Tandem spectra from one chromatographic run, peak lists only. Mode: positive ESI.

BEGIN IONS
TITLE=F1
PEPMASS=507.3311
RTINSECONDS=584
135.090 245
163.077 211
165.001 220
175.072 267
177.095 211
182.063 233
221.146 241
233.054 215
247.928 220
270.320 297
273.186 211
273.227 237
311.130 228
401.299 357
427.363 254
442.336 245
505.317 258
507.334 999
END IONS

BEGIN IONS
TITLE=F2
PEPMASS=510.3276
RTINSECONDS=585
133.097 95
144.080 111
151.077 88
195.081 97
202.129 88
219.109 104
232.135 114
373.720 98
374.219 88
384.238 95
499.366 116
507.328 195
507.784 91
507.861 93
508.230 89
508.317 157
508.360 163
508.581 999
END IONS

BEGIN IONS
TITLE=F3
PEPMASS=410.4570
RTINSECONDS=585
142.078 590
157.100 696
158.109 620
172.120 681
180.071 575
182.994 651
187.229 696
209.132 742
213.056 726
216.184 681
228.201 560
229.942 666
243.285 560
249.134 999
352.275 666
363.218 681
395.242 923
395.337 590
END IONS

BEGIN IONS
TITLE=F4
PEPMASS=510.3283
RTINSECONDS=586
188.104 161
210.121 123
316.174 106
339.811 125
373.213 111
402.804 115
411.215 104
465.334 191
471.106 191
476.986 111
499.346 123
499.862 111
500.348 115
507.323 115
507.805 291
508.328 312
508.581 999
508.826 111
END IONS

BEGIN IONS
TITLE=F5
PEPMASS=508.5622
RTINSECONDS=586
110.107 772
130.045 787
135.002 757
158.967 666
195.131 696
227.201 666
233.158 832
239.143 711
243.074 666
255.093 863
257.301 757
272.090 681
295.134 832
358.270 772
469.225 711
471.107 999
481.775 848
506.352 711
END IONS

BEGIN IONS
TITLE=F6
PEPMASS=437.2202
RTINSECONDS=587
125.059 467
132.088 434
137.131 999
151.162 586
154.130 575
184.889 955
187.147 554
213.129 630
229.161 434
241.191 488
339.297 456
366.891 500
367.257 467
371.157 575
373.227 434
393.224 456
394.388 488
434.285 662
END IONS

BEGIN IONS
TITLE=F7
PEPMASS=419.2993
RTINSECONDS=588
109.099 97
129.070 112
147.118 95
149.023 124
161.126 107
170.078 124
191.010 97
203.140 124
209.034 102
221.104 112
249.167 100
325.082 194
349.185 143
355.288 119
359.293 999
360.294 146
365.319 117
417.369 112
END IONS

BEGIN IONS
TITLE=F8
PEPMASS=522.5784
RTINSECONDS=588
111.091 530
163.145 609
184.883 999
188.106 589
189.134 509
229.124 859
244.154 509
245.049 630
271.325 480
307.300 689
326.868 480
399.383 509
426.345 609
488.326 569
489.336 530
519.400 589
520.583 719
520.831 540
END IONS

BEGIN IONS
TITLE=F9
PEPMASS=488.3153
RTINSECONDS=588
111.116 245
151.079 296
166.082 291
171.121 229
173.128 275
208.054 352
243.051 229
307.291 280
336.267 245
354.902 260
371.202 229
380.295 245
477.837 291
485.279 596
485.360 994
485.785 235
486.290 275
486.364 999
END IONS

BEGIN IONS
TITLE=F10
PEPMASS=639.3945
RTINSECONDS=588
109.105 329
189.090 304
286.058 335
361.183 304
387.185 571
430.900 323
463.336 316
474.814 316
483.358 316
511.391 310
538.847 335
553.353 465
559.269 999
560.232 360
619.287 894
636.395 310
637.300 670
637.439 726
END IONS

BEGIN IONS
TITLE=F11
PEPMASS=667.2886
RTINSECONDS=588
161.030 508
243.141 556
311.294 701
389.195 532
411.174 500
492.211 564
494.265 556
503.244 596
522.301 741
549.292 999
551.260 516
563.335 467
566.284 451
575.272 532
621.301 532
624.326 580
665.340 806
665.422 620
END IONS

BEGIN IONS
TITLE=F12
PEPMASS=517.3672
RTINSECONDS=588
167.022 686
226.954 626
236.102 641
247.167 597
263.130 790
303.271 641
325.692 835
380.016 671
411.319 731
413.271 656
413.368 597
449.290 626
452.354 641
484.849 760
485.304 999
515.265 626
515.325 760
515.380 835
END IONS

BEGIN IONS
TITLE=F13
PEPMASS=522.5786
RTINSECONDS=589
75.973 486
109.100 467
125.062 504
201.091 458
208.123 477
227.957 449
234.122 477
243.070 541
245.169 467
263.237 422
275.237 440
289.293 513
307.298 788
425.333 724
503.305 486
506.339 477
518.500 596
519.394 999
END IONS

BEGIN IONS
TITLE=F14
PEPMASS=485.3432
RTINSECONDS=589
149.056 388
163.115 359
166.090 402
232.131 323
271.273 345
276.146 309
380.292 395
412.159 330
415.362 295
424.706 445
441.408 295
443.351 489
444.369 330
465.799 374
470.350 323
482.572 934
483.256 510
483.335 999
END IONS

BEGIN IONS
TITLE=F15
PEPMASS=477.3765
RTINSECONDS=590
127.115 704
133.071 545
137.131 545
163.072 522
166.055 567
167.067 999
178.116 545
204.134 567
242.283 579
338.147 624
357.240 851
403.360 534
436.317 613
445.362 647
447.380 636
475.078 613
475.299 658
475.347 840
END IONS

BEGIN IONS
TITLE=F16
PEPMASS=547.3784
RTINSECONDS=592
421.330 999
422.333 175
423.335 51
481.263 41
544.444 42
545.390 67
END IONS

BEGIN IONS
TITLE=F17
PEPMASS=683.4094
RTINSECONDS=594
99.909 286
127.070 252
225.067 276
233.188 281
255.109 301
257.099 242
300.095 296
301.124 320
305.108 301
327.098 320
347.206 242
372.316 247
374.185 238
405.131 999
587.372 238
679.444 378
680.441 412
681.428 490
END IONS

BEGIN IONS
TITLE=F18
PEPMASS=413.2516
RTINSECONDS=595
97.104 309
117.072 363
159.116 267
161.131 267
162.876 273
173.102 333
175.109 262
215.056 279
215.094 285
243.219 398
293.300 363
298.219 262
301.139 577
352.286 303
378.365 262
410.473 808
411.273 404
411.472 999
END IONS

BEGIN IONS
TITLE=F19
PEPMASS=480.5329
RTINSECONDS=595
111.118 529
139.037 529
139.075 607
145.073 441
157.049 451
173.029 558
185.079 999
191.068 411
228.276 451
234.082 451
298.697 597
413.274 941
438.352 548
441.290 460
441.320 411
454.299 441
463.385 696
477.384 901
END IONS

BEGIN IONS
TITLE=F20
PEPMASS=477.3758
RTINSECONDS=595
126.065 652
139.074 999
161.093 652
165.096 693
169.083 860
196.058 666
209.109 707
221.128 874
270.316 597
286.257 583
321.187 597
392.311 916
401.291 735
413.258 721
437.335 763
445.364 611
474.098 624
475.384 597
END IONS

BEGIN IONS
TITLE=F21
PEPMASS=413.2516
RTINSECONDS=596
116.049 259
149.075 271
169.117 283
189.126 235
202.163 301
209.235 313
210.106 331
229.121 265
243.943 277
245.188 283
301.141 265
314.146 325
371.163 391
387.231 271
396.346 253
410.470 843
411.226 253
411.478 999
END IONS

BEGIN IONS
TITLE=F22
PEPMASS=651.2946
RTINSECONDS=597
158.964 146
226.952 142
422.244 128
459.214 100
474.240 112
513.223 115
549.311 180
559.267 999
560.267 237
573.287 103
576.274 109
587.263 252
591.270 112
601.275 143
605.269 95
633.308 205
634.304 119
649.426 149
END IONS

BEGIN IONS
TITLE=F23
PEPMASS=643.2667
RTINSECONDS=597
126.052 495
177.089 458
235.103 458
365.093 458
365.234 467
367.119 477
471.092 477
499.396 458
527.200 458
539.250 999
540.245 605
541.248 641
575.401 467
602.584 477
611.769 485
639.401 522
641.405 669
641.450 953
END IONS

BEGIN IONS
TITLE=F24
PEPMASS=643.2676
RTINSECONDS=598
128.059 353
191.079 340
243.129 340
311.941 353
373.122 353
391.216 374
458.333 428
483.221 367
510.352 347
539.241 999
540.246 646
611.256 387
617.592 449
639.408 999
640.411 999
640.591 850
641.415 829
641.483 510
END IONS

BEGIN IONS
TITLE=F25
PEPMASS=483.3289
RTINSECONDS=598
140.083 96
144.075 94
183.058 98
228.288 125
277.221 101
280.888 101
344.703 111
351.200 101
375.197 127
402.352 103
413.315 101
419.227 96
441.316 157
444.356 109
480.551 999
480.739 120
481.259 466
481.555 433
END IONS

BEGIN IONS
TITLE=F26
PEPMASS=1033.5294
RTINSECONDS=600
643.289 999
644.292 491
645.293 137
END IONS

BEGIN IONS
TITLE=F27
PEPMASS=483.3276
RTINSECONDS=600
130.060 46
135.094 45
174.188 51
276.201 47
301.141 51
327.159 60
336.301 46
411.743 50
413.266 999
414.271 360
415.231 55
433.283 44
441.294 47
449.336 44
480.548 413
481.261 189
481.329 57
481.550 345
END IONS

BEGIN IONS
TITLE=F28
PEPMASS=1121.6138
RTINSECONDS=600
252.885 121
292.966 112
368.172 130
469.107 143
498.896 162
515.906 116
619.437 125
622.304 164
641.503 148
643.288 999
644.298 371
645.305 134
709.172 109
714.040 109
728.266 125
729.264 159
729.389 114
776.806 114
END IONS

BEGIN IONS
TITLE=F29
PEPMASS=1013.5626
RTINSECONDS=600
158.968 50
228.952 46
378.915 48
381.907 53
413.260 67
429.171 50
431.214 54
594.293 46
613.128 59
621.307 999
622.305 623
623.314 105
624.310 63
626.326 51
626.401 58
643.287 574
644.288 184
679.461 47
END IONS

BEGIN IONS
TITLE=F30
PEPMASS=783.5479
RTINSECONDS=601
301.141 35
393.297 999
394.301 225
395.305 33
413.265 454
414.270 98
END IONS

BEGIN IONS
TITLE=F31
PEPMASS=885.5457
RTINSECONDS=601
413.265 274
414.269 77
495.300 999
496.302 258
497.302 51
END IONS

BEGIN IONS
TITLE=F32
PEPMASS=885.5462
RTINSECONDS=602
413.267 309
414.270 87
495.300 999
496.301 370
497.301 49
END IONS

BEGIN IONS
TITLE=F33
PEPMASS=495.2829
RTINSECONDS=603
108.081 622
109.086 382
135.127 286
177.134 268
180.073 314
207.139 297
226.951 999
266.099 286
290.929 291
300.091 286
317.704 274
413.265 325
414.264 582
454.311 343
479.500 280
492.244 291
492.385 280
493.380 417
END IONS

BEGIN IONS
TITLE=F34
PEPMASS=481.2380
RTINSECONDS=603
94.065 40
109.103 47
169.091 47
209.045 43
230.137 52
236.145 42
313.282 53
315.102 42
335.126 50
375.324 42
413.267 999
414.268 428
415.270 130
441.326 59
443.345 62
444.817 47
445.371 43
479.353 74
END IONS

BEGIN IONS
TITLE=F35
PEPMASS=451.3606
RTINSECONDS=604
189.062 31
307.334 31
315.245 40
371.217 32
413.367 999
414.370 218
431.384 34
433.484 36
END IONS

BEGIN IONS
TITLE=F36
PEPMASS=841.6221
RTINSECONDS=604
227.006 111
285.217 66
291.259 64
301.211 129
361.790 68
363.011 67
413.367 999
414.369 253
415.373 92
451.485 808
452.487 378
453.476 84
455.380 92
456.393 77
561.303 72
635.047 90
772.755 81
839.669 72
END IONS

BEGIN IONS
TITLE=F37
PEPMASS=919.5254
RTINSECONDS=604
480.660 999
483.475 599
491.369 653
504.376 730
506.394 860
518.358 891
519.374 638
531.358 784
535.367 653
536.364 714
536.401 584
564.406 561
578.428 722
591.401 768
609.417 830
622.430 661
623.429 576
901.840 584
END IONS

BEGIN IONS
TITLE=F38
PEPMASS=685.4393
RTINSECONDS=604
198.031 306
227.008 601
235.153 432
371.274 325
407.207 301
407.362 320
408.377 378
433.324 475
434.343 325
543.503 436
598.575 354
615.579 441
639.578 810
640.576 320
641.569 485
668.632 306
683.519 286
683.597 999
END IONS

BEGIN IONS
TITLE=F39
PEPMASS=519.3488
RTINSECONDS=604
109.127 314
143.125 320
161.026 358
161.173 314
163.111 446
185.126 346
191.151 302
207.227 327
361.279 314
362.302 327
441.402 302
446.371 320
451.487 911
454.032 302
473.440 346
516.489 383
517.485 999
519.349 540
END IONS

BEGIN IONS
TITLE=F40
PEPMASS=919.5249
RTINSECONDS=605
299.338 493
477.452 676
477.500 944
478.506 572
491.482 981
506.516 591
518.499 536
536.508 609
537.500 780
563.530 731
564.553 487
578.567 999
579.572 548
604.562 932
609.567 524
623.581 518
651.596 749
917.991 822
END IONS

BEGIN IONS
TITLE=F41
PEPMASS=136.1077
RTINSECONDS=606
91.098 187
106.115 99
107.123 176
120.099 151
120.138 129
121.148 999
122.152 290
134.160 151
END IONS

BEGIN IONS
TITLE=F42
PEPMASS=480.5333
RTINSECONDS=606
127.101 341
144.162 341
159.040 581
166.158 372
169.191 418
169.941 364
178.211 418
188.157 364
201.848 333
213.267 341
217.210 387
237.056 356
275.120 434
413.463 999
424.691 411
441.501 341
477.568 341
477.726 349
END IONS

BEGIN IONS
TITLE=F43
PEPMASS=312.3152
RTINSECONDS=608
121.157 758
145.129 999
157.175 844
159.037 827
161.209 620
166.835 655
226.249 689
304.293 672
310.295 740
END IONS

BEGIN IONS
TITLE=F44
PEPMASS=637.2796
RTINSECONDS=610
159.041 85
227.062 102
435.429 130
463.435 131
477.463 166
549.530 259
550.525 100
559.547 119
561.556 114
564.546 128
578.569 999
579.569 375
580.577 95
588.544 116
593.602 92
619.589 108
635.630 113
635.731 154
END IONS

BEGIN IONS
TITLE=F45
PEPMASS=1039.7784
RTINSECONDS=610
151.152 79
227.065 137
263.309 79
271.214 79
273.300 98
303.307 107
330.369 82
363.102 164
377.418 86
510.685 77
531.658 999
532.660 538
533.662 165
621.598 85
643.602 216
644.609 201
645.596 104
968.080 86
END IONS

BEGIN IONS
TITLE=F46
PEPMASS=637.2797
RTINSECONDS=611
227.062 308
295.083 82
355.354 66
363.101 150
385.373 72
431.116 195
474.469 69
549.497 87
569.586 111
570.599 128
575.577 233
576.576 115
578.565 204
608.590 65
620.587 84
634.730 121
635.628 999
635.738 209
END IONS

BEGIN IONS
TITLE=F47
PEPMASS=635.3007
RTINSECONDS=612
159.040 256
227.061 692
295.081 169
363.105 648
431.122 474
473.459 169
501.594 200
505.497 178
519.488 182
561.550 335
569.588 173
575.578 999
576.587 313
606.578 303
620.602 246
631.767 282
632.764 258
633.753 192
END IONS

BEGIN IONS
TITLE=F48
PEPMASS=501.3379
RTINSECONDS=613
133.170 266
148.083 574
149.096 255
152.027 292
166.170 292
167.149 335
227.061 999
232.243 308
310.136 266
315.345 276
389.045 298
431.125 330
466.397 255
486.595 255
486.659 266
496.545 276
499.591 595
499.604 834
END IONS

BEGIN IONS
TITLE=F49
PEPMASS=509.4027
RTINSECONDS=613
109.121 199
121.125 138
121.159 138
123.136 260
127.134 281
135.143 243
139.142 999
140.146 171
147.189 146
151.147 174
151.181 226
166.180 160
167.147 190
371.347 138
418.440 144
492.406 141
506.762 196
507.569 927
END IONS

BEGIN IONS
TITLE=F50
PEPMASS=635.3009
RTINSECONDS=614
159.039 304
227.064 531
363.100 256
431.124 263
431.394 180
461.455 249
473.468 185
474.467 237
533.509 337
561.559 999
562.558 536
563.576 916
564.579 244
575.576 529
589.568 190
607.587 328
632.639 185
633.762 235
END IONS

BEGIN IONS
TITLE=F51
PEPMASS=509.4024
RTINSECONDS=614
121.164 81
125.122 93
128.090 71
139.144 282
140.143 119
147.184 77
149.132 87
151.189 76
177.173 176
187.243 73
231.244 77
381.354 68
441.505 89
492.650 999
493.651 84
494.685 69
506.653 73
507.578 270
END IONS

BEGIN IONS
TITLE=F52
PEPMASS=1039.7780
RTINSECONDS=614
227.059 35
531.657 999
532.664 367
533.669 130
END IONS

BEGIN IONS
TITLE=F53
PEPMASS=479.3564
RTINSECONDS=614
151.154 404
153.128 999
165.173 349
167.149 342
167.188 363
173.215 363
177.175 349
196.203 363
244.055 335
268.252 322
298.810 383
307.375 486
321.210 335
321.396 335
441.503 540
461.519 595
477.545 431
477.686 335
END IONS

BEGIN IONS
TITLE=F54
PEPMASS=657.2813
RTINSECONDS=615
108.021 117
163.194 127
174.225 115
222.195 125
252.995 140
279.152 123
304.310 108
370.413 171
375.364 123
431.122 142
539.506 129
558.644 111
586.562 156
644.102 127
653.747 146
654.764 626
655.707 317
655.771 999
END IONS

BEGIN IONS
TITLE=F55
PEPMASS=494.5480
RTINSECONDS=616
121.120 174
133.151 150
155.106 137
159.040 184
219.241 147
227.060 999
275.294 167
277.313 140
303.338 144
318.938 160
320.344 140
323.970 134
363.105 264
389.365 150
429.389 137
455.543 157
491.563 170
492.782 224
END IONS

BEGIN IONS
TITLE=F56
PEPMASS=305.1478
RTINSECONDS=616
91.105 647
152.182 602
180.067 500
196.030 409
199.201 511
262.125 500
287.296 511
303.210 488
303.257 556
303.293 999
303.324 318
END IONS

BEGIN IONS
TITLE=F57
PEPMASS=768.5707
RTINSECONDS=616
227.064 676
236.265 386
431.118 354
494.592 279
497.607 279
528.636 287
529.644 350
680.839 543
685.827 263
732.930 382
734.956 382
735.943 484
748.929 382
750.948 629
751.958 708
765.897 566
766.838 275
766.948 999
END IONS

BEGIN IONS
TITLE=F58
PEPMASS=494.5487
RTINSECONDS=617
91.019 607
123.102 702
135.102 580
151.158 702
159.193 756
204.888 567
225.172 594
227.060 607
227.277 999
237.276 580
289.073 607
349.331 675
363.098 634
394.851 634
399.377 607
463.495 851
488.224 594
492.022 675
END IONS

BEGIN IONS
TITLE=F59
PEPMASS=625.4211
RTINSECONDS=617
127.096 451
146.126 371
147.194 355
156.148 427
189.214 395
192.169 371
203.244 411
275.300 362
347.952 362
367.346 435
369.344 443
477.411 371
506.809 395
557.040 387
622.606 709
622.727 596
623.618 419
623.683 999
END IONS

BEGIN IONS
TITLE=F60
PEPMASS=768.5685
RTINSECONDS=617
159.042 410
218.240 364
227.060 718
236.264 714
305.319 446
427.483 336
529.656 525
635.188 561
639.817 359
680.834 451
732.929 341
734.944 732
735.952 396
750.951 976
751.952 999
765.841 345
765.896 318
766.945 460
END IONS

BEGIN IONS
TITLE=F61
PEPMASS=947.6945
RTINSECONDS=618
480.778 32
485.594 999
END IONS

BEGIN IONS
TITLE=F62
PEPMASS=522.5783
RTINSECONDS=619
184.982 206
211.195 197
227.067 193
243.206 215
307.303 193
319.051 206
331.291 211
376.417 215
439.344 220
451.430 215
456.515 201
457.547 246
468.067 188
482.767 188
484.510 206
485.595 999
520.575 287
520.826 188
END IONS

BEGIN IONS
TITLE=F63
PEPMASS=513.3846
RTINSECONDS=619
145.170 579
165.091 556
171.149 545
171.216 522
193.142 568
219.134 556
244.051 522
307.053 534
309.045 647
441.432 522
445.545 659
464.654 670
470.253 613
510.593 659
510.825 522
511.091 534
511.544 545
511.618 999
END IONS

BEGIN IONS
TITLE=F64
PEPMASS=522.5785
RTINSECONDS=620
139.139 687
179.197 506
185.978 493
205.224 584
225.169 584
225.280 609
240.254 584
242.304 636
248.180 999
253.261 584
321.021 687
389.077 636
404.449 675
411.187 519
485.595 817
486.031 558
504.566 662
519.816 570
END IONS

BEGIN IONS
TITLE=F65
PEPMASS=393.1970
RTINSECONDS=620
135.113 999
135.178 719
149.091 877
158.180 684
161.206 824
165.129 806
201.257 859
353.350 719
375.105 982
391.355 649
391.466 964
END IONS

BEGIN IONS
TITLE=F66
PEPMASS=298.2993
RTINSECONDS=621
87.008 799
161.211 690
184.980 944
189.077 745
214.145 963
242.089 836
248.123 999
263.250 908
283.304 745
294.957 708
END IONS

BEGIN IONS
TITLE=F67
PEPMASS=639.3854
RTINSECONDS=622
173.163 523
175.169 347
185.205 341
227.064 411
230.160 276
327.382 529
357.361 270
487.357 358
499.254 300
508.583 294
559.546 276
563.660 323
569.586 705
570.583 288
611.655 288
637.662 323
637.699 311
637.761 999
END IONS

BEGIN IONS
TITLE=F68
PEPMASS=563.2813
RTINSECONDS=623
145.167 300
159.039 440
214.264 424
295.079 337
363.098 386
431.116 316
433.404 300
434.456 325
435.463 838
436.463 333
447.426 448
448.438 403
461.452 999
532.619 304
535.557 905
536.557 403
561.574 604
561.660 370
END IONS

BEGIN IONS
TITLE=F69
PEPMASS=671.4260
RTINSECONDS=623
148.193 353
149.166 359
161.170 418
210.140 405
216.209 366
238.218 353
273.269 398
291.259 438
317.290 614
359.335 359
497.590 588
638.156 366
667.738 457
668.744 346
668.776 581
668.928 496
669.755 921
669.805 999
END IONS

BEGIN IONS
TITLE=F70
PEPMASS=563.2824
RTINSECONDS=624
159.040 345
227.058 385
363.101 513
419.422 356
431.120 414
433.412 417
435.463 744
447.434 695
461.454 762
506.474 368
507.521 356
519.523 281
535.528 999
535.564 904
536.528 423
536.561 298
560.660 379
561.669 368
END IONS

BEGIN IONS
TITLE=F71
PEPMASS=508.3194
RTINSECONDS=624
163.153 422
167.149 999
200.193 538
207.193 480
209.250 461
210.262 759
215.195 403
230.149 490
231.250 951
307.049 451
335.405 471
399.866 547
441.511 653
448.533 403
468.054 480
470.978 461
473.578 442
505.589 442
END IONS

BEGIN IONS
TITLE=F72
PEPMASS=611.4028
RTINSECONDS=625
145.167 90
165.173 90
177.196 92
207.202 176
338.196 88
357.385 103
539.673 128
540.656 205
545.710 88
575.661 999
576.665 445
577.662 543
578.658 203
601.236 104
608.748 113
609.619 90
609.698 209
609.779 191
END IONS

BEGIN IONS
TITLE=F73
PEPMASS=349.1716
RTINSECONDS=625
166.167 493
181.180 666
249.967 543
302.164 678
347.299 543
347.338 999
347.382 617
347.425 444
END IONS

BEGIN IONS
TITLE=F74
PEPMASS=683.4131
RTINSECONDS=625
205.150 249
227.069 319
263.254 249
275.256 265
303.304 485
304.306 253
355.365 369
421.499 253
439.540 327
499.611 257
577.646 315
613.650 688
615.553 228
641.699 307
679.801 290
680.804 332
681.687 655
681.791 999
END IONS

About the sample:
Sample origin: Cyanobacteria
MS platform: maXis
Preparation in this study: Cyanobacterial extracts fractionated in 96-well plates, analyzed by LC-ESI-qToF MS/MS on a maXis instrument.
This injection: method: LC-ESI-qToF MS/MS, maXis
Data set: Cyanobacteria
